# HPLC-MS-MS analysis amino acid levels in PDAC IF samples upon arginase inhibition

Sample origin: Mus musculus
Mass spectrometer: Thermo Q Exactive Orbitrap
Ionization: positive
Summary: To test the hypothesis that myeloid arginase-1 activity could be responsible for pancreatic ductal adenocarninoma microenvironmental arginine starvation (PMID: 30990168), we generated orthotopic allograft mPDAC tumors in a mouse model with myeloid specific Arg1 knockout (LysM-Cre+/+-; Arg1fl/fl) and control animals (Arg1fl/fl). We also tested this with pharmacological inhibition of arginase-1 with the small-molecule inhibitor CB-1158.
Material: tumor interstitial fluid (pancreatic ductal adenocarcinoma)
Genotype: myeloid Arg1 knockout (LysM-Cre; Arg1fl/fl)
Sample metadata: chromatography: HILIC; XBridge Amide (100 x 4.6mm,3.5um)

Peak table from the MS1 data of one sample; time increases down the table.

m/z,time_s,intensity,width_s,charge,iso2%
247.0158,605,1.1e5,16,-,-
146.0393,605,8.9e4,11,-,-
152.0219,605,8.6e4,24,-,-
145.9984,605,7.7e4,14,-,-
164.9478,606,2.4e5,46,-,-
306.9532,606,2.0e5,41,-,-
164.0291,606,2.0e5,55,-,-
486.4875,606,9.7e4,16,-,-
189.9695,606,9.3e4,21,-,-
360.9463,606,8.2e4,20,-,-
371.9775,608,5.0e5,27,-,-
262.9813,608,4.6e5,52,-,-
390.9933,608,2.9e5,24,-,-
105.0302,608,1.4e5,23,-,-
432.9203,608,1.2e5,17,-,-
327.9598,608,7.5e4,15,-,-
186.9246,608,6.8e4,10,-,-
434.9836,609,6.3e5,41,-,-
375.9650,609,4.2e5,41,-,-
328.9351,609,4.2e5,38,-,-
426.9865,609,2.8e5,40,-,-
105.0052,609,2.7e5,18,-,-
75.0569,609,1.7e5,7,-,-
185.8107,609,1.2e5,10,-,-
104.4932,609,1.1e5,9,-,-
105.4949,609,1.0e5,10,-,-
188.1907,609,9.1e4,10,-,-
411.9695,609,7.2e4,14,-,-
178.9926,609,6.2e4,30,-,-
188.9747,609,5.3e4,11,-,-
80.9930,609,5.1e4,13,-,-
174.0137,609,4.8e4,10,-,-
289.9749,611,6.3e5,28,-,-
410.9386,611,2.8e5,32,-,-
497.9661,611,1.7e5,17,-,-
391.9388,611,7.7e4,17,-,-
169.9798,611,7.6e4,16,-,-
406.9670,611,5.3e4,13,-,-
178.0587,611,4.6e4,26,-,-
267.9928,612,2.4e5,31,-,-
